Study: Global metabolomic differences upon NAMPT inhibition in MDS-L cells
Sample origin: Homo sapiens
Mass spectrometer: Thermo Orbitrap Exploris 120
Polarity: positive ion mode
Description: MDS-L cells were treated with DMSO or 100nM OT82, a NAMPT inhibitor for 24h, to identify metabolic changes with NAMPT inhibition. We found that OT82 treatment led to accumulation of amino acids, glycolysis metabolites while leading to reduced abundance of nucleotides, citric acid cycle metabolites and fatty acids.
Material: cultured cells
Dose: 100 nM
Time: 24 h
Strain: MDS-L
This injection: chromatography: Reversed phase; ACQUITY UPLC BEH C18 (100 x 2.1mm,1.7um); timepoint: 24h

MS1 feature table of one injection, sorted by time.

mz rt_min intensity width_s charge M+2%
707.842 0.62 2.3e5 1 - -
185.042 0.62 2.1e5 4 - -
759.854 0.62 1.9e5 2 - -
612.882 0.62 1.9e5 2 - -
877.810 0.62 1.9e5 2 - -
848.794 0.62 1.9e5 2 - -
827.841 0.62 1.3e5 1 2 -
540.890 0.62 1.2e5 1 - -
929.822 0.62 7.2e4 1 - -
674.350 0.62 6.5e4 1 - -
181.083 0.62 6.5e4 1 - -
919.789 0.62 6.2e4 1 - -
623.879 0.62 6.1e4 1 - -
844.318 0.62 5.4e4 1 - -
493.202 0.62 5.1e4 1 - -
681.833 0.62 4.5e4 1 - -
677.359 0.62 4.8e5 1 - -
847.327 0.62 3.9e5 1 2 -
915.315 0.62 3.1e5 1 2 -
684.844 0.62 3.0e5 1 - -
476.907 0.62 2.8e5 2 - -
780.807 0.62 2.5e5 2 - -
793.848 0.62 2.2e5 1 - -
911.804 0.62 1.9e5 1 - -
135.003 0.62 1.9e5 3 - -
680.869 0.62 1.9e5 2 1 -
945.798 0.62 1.6e5 1 - -
884.832 0.62 1.3e5 2 - -
748.857 0.62 1.3e5 2 - -
657.873 0.62 1.2e5 2 - -
185.115 0.62 1.2e5 3 - -
609.372 0.62 1.1e5 1 - -
715.828 0.62 8.8e4 1 - -
749.822 0.62 8.6e4 1 - -
639.854 0.62 7.6e4 1 - -
168.063 0.62 5.8e4 1 - -
180.136 0.62 5.5e4 1 - -
409.920 0.62 5.4e4 1 - -
176.122 0.62 5.3e4 1 - -
373.885 0.62 3.8e4 1 - -
365.193 0.63 4.5e5 4 1 -
881.321 0.63 4.3e5 1 - -
752.831 0.63 3.6e5 1 - -
949.308 0.63 3.2e5 1 - -
820.819 0.63 2.6e5 1 - -
643.365 0.63 2.3e5 1 2 -
258.899 0.63 2.3e5 1 - -
861.835 0.63 1.8e5 2 - -
956.794 0.63 1.7e5 1 - -
816.845 0.63 1.5e5 2 1 -
888.806 0.63 1.5e5 1 - -
122.058 0.63 1.5e5 4 - -
691.867 0.63 1.4e5 2 - -
462.862 0.63 1.4e5 1 - -
166.047 0.63 1.1e5 1 - -
383.204 0.63 8.3e4 2 - -
168.147 0.63 2.4e5 4 - -
193.131 0.63 1.3e5 2 - -
218.186 0.63 1.2e5 2 - -
697.850 0.64 3.5e5 1 - -
600.284 0.64 2.4e5 2 - -
426.830 0.64 4.0e5 1 - -
160.181 0.64 1.5e5 4 - -
147.162 0.64 1.4e5 2 - -
484.789 0.65 3.2e5 1 - -
441.189 0.65 2.8e5 3 - -
72.081 0.65 1.4e5 2 - -
468.746 0.65 4.5e5 1 - -
350.832 0.65 3.8e5 1 - -
150.932 0.65 3.5e5 1 - -
360.788 0.65 1.8e5 2 - -
396.744 0.66 4.8e5 1 - -
512.707 0.66 4.7e5 1 - -
400.738 0.66 4.7e5 1 - -
526.705 0.66 4.1e5 1 - -
582.667 0.66 4.1e5 1 - -
514.659 0.66 4.1e5 1 - -
522.711 0.66 4.0e5 1 - -
640.625 0.66 3.2e5 1 - -
642.622 0.66 3.1e5 1 - -
454.703 0.66 3.0e5 1 - -
700.581 0.66 2.6e5 1 - -
698.584 0.66 2.6e5 1 - -
285.996 0.66 2.0e5 2 - -
638.629 0.66 1.6e5 1 - -
516.656 0.66 4.7e5 1 - -
214.836 0.66 4.4e5 2 - -
554.646 0.66 4.1e5 1 - -
264.014 0.66 3.4e5 1 - -
574.614 0.66 3.4e5 1 - -
672.561 0.66 2.9e5 1 - -
98.920 0.66 1.9e5 2 - -
480.700 0.66 1.0e5 1 - -
562.588 0.66 4.7e5 1 - -
590.609 0.66 4.6e5 2 - -
142.901 0.66 4.6e5 2 - -
648.567 0.66 4.4e5 2 - -
750.508 0.66 4.4e5 2 - -
786.437 0.66 4.4e5 1 - -
620.547 0.66 4.3e5 1 - -
628.599 0.66 4.2e5 2 - -
646.570 0.66 4.1e5 1 - -
842.446 0.66 4.1e5 1 - -
680.502 0.66 4.1e5 1 - -
682.500 0.66 4.0e5 1 - -
378.729 0.66 4.0e5 1 - -
112.896 0.66 3.9e5 2 - -
796.420 0.66 3.9e5 1 - -
694.546 0.66 3.9e5 1 - -
778.448 0.66 3.9e5 1 - -
528.656 0.66 3.8e5 2 - -
602.576 0.66 3.7e5 1 - -
212.839 0.66 3.7e5 2 - -
612.561 0.66 3.6e5 1 - -
538.706 0.66 3.5e5 6 - -
800.414 0.66 3.4e5 1 - -
596.664 0.66 3.3e5 5 - -
502.632 0.66 3.3e5 1 - -
746.514 0.66 3.0e5 1 - -
626.538 0.66 3.0e5 1 - -
670.520 0.66 2.9e5 1 - -
568.580 0.66 2.9e5 1 - -
358.774 0.66 2.8e5 4 - -
708.523 0.66 2.8e5 1 - -
636.588 0.66 2.7e5 2 - -
452.662 0.66 2.6e5 1 - -
534.647 0.66 2.6e5 1 - -
686.558 0.66 2.5e5 1 - -
868.422 0.66 2.5e5 1 - -
276.836 0.66 2.5e5 5 - -
866.426 0.66 2.5e5 1 - -
704.529 0.66 2.4e5 2 - -
678.505 0.66 2.4e5 1 - -
496.644 0.66 2.3e5 1 - -
660.535 0.66 2.2e5 1 - -
684.497 0.66 2.2e5 1 - -
542.700 0.66 2.1e5 7 - -
450.712 0.66 1.9e5 2 - -
752.505 0.66 1.9e5 1 - -
476.689 0.66 1.8e5 1 - -
858.420 0.66 1.8e5 1 - -
924.385 0.66 1.8e5 1 - -
202.856 0.66 1.8e5 1 - -
794.422 0.66 1.8e5 1 - -
586.615 0.66 1.7e5 2 - -
462.645 0.66 1.3e5 1 - -
788.480 0.66 1.3e5 1 - -
732.550 0.66 1.3e5 1 - -
144.952 0.66 1.3e5 5 - -
884.396 0.66 1.2e5 1 - -
672.594 0.66 1.1e5 1 - -
240.860 0.67 4.6e5 4 - -
748.510 0.67 4.4e5 2 - -
378.777 0.67 4.2e5 2 - -
656.620 0.67 4.1e5 3 - -
578.676 0.67 4.0e5 6 - -
200.907 0.67 4.0e5 5 - -
658.617 0.67 3.9e5 2 - -
844.443 0.67 3.8e5 1 - -
706.526 0.67 3.6e5 2 - -
798.417 0.67 3.6e5 1 - -
716.576 0.67 3.4e5 2 - -
271.965 0.67 3.3e5 1 - -
714.579 0.67 3.2e5 2 - -
600.658 0.67 3.1e5 4 - -
720.490 0.67 3.0e5 1 - -
846.440 0.67 3.0e5 1 - -
510.621 0.67 2.9e5 1 - -
592.606 0.67 2.8e5 2 - -
740.458 0.67 2.8e5 1 - -
864.430 0.67 2.8e5 1 - -
650.565 0.67 2.7e5 2 - -
578.629 0.67 2.5e5 2 - -
262.859 0.67 2.4e5 3 - -
182.902 0.67 2.3e5 6 - -
764.485 0.67 2.2e5 1 - -
634.638 0.67 2.2e5 7 - -
786.483 0.67 2.2e5 2 - -
728.479 0.67 2.1e5 1 - -
654.623 0.67 2.1e5 7 - -
560.591 0.67 2.1e5 1 - -
554.603 0.67 1.9e5 1 - -
636.635 0.67 1.9e5 7 - -
840.449 0.67 1.7e5 1 - -
452.710 0.67 1.7e5 1 - -
169.058 0.67 1.7e5 2 - -
520.670 0.67 1.6e5 2 - -
592.654 0.67 1.6e5 3 - -
300.816 0.67 1.5e5 3 - -
496.721 0.67 1.4e5 5 - -
862.432 0.67 1.4e5 1 - -
610.611 0.67 1.4e5 1 - -
848.436 0.67 1.4e5 1 - -
692.596 0.67 1.4e5 2 - -
464.642 0.67 1.3e5 1 - -
532.698 0.67 1.3e5 5 - -
674.591 0.67 1.0e5 3 - -
192.024 0.67 4.2e5 1 - -
214.006 0.67 4.0e5 1 - -
265.112 0.67 2.8e5 1 - -
